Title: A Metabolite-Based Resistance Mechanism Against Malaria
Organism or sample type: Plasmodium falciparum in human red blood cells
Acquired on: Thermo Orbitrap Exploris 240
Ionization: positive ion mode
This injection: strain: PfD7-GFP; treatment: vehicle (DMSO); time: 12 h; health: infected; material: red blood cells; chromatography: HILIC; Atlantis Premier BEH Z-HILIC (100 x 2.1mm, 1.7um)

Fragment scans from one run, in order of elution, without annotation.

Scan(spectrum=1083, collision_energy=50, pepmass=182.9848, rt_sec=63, peaks=[(69.394, 303), (91.703, 328), (115.907, 363), (151.059, 999)])

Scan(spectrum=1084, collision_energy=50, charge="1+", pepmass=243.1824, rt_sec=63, peaks=[(56.857, 483), (69.156, 443), (94.440, 598), (102.091, 999), (153.591, 494)])

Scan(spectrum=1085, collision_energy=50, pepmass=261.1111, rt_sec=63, peaks=[(50.895, 999), (52.916, 797), (139.851, 924), (227.116, 768)])

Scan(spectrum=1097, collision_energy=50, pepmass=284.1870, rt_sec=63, peaks=[(59.969, 875), (113.623, 905), (122.025, 835), (124.340, 919), (159.404, 999), (161.519, 905)])

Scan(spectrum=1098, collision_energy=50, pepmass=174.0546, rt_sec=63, peaks=[(40.445, 628), (71.813, 519), (80.672, 484), (131.617, 489), (161.575, 499), (174.054, 999)])

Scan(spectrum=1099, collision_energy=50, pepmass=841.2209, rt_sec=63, peaks=[(442.136, 847), (465.895, 958), (469.624, 759), (502.564, 752), (503.990, 718), (532.579, 883), (540.508, 789), (544.797, 732), (603.194, 996), (625.090, 715), (625.251, 806), (666.863, 710), (687.685, 999)])

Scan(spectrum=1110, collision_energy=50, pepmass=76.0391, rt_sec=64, peaks=[(40.461, 267), (76.039, 999)])

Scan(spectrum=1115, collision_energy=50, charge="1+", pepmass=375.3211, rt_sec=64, peaks=[(56.920, 812), (58.266, 848), (59.817, 896), (68.178, 799), (69.279, 917), (70.003, 955), (72.291, 842), (94.652, 971), (112.395, 999), (122.232, 844), (170.651, 895), (291.169, 946)])

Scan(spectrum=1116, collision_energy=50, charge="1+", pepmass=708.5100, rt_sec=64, peaks=[(327.079, 686), (383.143, 498), (407.724, 169), (439.204, 567), (495.267, 999), (551.330, 757), (607.400, 245)])

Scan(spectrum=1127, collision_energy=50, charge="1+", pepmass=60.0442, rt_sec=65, peaks=[(42.034, 19), (43.018, 351), (60.044, 999)])

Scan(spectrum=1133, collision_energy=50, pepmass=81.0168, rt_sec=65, peaks=[(63.006, 102), (64.014, 49), (65.993, 194), (81.017, 999)])

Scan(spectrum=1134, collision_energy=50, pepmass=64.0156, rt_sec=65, peaks=[(47.592, 999)])

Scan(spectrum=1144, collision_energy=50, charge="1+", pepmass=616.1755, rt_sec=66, peaks=[(89.991, 117), (215.033, 119), (276.326, 141), (281.281, 141), (348.013, 141), (461.146, 139), (483.132, 157), (497.146, 396), (498.151, 813), (557.163, 661), (616.174, 999)])

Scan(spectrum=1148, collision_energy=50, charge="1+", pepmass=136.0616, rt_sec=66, peaks=[(127.275, 93), (136.062, 999)])

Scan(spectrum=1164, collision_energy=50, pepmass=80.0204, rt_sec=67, peaks=[(42.034, 301), (62.014, 533), (63.998, 605), (64.997, 465), (65.001, 602), (80.020, 999)])

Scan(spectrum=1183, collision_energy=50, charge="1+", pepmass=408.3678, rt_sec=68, peaks=[(54.143, 855), (66.305, 999), (96.406, 869), (249.991, 833), (320.942, 919)])

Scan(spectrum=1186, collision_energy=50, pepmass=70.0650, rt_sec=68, peaks=[(59.016, 211), (64.770, 188), (70.065, 999)])

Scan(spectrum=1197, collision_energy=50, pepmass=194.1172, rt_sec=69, peaks=[(44.540, 205), (58.065, 411), (62.204, 226), (110.275, 291), (135.044, 999), (194.117, 527)])

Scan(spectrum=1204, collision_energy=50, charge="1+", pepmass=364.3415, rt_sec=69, peaks=[(162.899, 999), (162.916, 970), (196.456, 883), (199.566, 882), (277.009, 911)])

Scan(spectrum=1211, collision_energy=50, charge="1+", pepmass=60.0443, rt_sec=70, peaks=[(42.034, 14), (43.018, 348), (60.044, 999)])

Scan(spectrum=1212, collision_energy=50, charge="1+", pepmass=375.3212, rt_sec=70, peaks=[(58.907, 904), (61.180, 809), (63.852, 855), (64.672, 812), (128.383, 999), (135.031, 894)])

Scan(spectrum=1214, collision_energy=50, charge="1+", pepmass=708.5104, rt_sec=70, peaks=[(118.021, 102), (141.014, 96), (251.045, 150), (327.078, 737), (383.140, 491), (439.202, 554), (495.266, 999), (548.822, 93), (551.330, 707), (595.964, 102), (607.392, 333)])

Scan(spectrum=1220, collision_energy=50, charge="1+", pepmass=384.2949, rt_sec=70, peaks=[(52.437, 969), (63.709, 854), (185.843, 999)])

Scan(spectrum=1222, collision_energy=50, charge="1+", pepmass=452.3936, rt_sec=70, peaks=[(66.091, 749), (89.060, 999), (387.721, 698), (395.924, 807)])

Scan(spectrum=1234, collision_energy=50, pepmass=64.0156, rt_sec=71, peaks=[(44.575, 870), (48.240, 999), (62.465, 990)])

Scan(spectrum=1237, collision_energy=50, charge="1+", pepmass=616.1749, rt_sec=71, peaks=[(98.008, 184), (468.428, 206), (497.142, 538), (498.152, 840), (557.164, 795), (616.175, 999)])

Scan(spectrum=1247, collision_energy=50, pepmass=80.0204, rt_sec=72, peaks=[(42.034, 287), (62.010, 291), (62.014, 736), (63.998, 851), (64.997, 490), (65.001, 555), (80.021, 999)])

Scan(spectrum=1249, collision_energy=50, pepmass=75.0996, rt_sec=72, peaks=[(75.100, 999)])

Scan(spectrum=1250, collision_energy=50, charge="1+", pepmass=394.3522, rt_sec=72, peaks=[(89.100, 442), (101.883, 470), (300.255, 530), (332.675, 484), (394.348, 999)])

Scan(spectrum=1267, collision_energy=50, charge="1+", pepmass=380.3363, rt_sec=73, peaks=[(66.826, 804), (73.792, 715), (148.018, 845), (194.282, 999)])

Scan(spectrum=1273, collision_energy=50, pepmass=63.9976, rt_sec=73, peaks=[(40.775, 838), (42.491, 999), (51.160, 995)])

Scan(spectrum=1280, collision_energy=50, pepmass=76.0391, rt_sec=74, peaks=[(76.039, 999)])

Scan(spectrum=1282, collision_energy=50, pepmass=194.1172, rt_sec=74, peaks=[(58.065, 249), (107.050, 299), (135.044, 999), (194.118, 360)])

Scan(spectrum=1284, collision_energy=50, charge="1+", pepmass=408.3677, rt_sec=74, peaks=[(143.947, 930), (240.208, 999), (241.068, 978), (252.727, 935)])

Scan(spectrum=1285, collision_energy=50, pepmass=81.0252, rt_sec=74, peaks=[(42.034, 132), (47.911, 25), (48.991, 36), (51.045, 30), (63.006, 490), (64.014, 95), (65.993, 999)])

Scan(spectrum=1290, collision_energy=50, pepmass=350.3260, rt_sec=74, peaks=[(50.558, 819), (53.777, 765), (66.117, 748), (79.050, 999), (91.681, 843), (101.543, 851), (138.644, 779), (163.758, 923), (190.533, 936)])

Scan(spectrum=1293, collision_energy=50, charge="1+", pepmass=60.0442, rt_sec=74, peaks=[(42.034, 14), (43.018, 354), (60.044, 999)])

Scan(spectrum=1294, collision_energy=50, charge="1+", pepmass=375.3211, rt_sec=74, peaks=[(66.174, 721), (67.656, 679), (68.130, 739), (122.674, 766), (152.875, 756), (228.426, 999), (347.787, 723)])

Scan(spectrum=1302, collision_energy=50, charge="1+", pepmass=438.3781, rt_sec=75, peaks=[(56.738, 309), (57.164, 394), (58.851, 281), (66.747, 269), (89.060, 999), (99.174, 303), (158.124, 319), (317.863, 309)])

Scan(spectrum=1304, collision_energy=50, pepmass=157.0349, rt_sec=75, peaks=[(81.949, 999), (111.831, 983), (122.492, 830), (150.076, 963)])
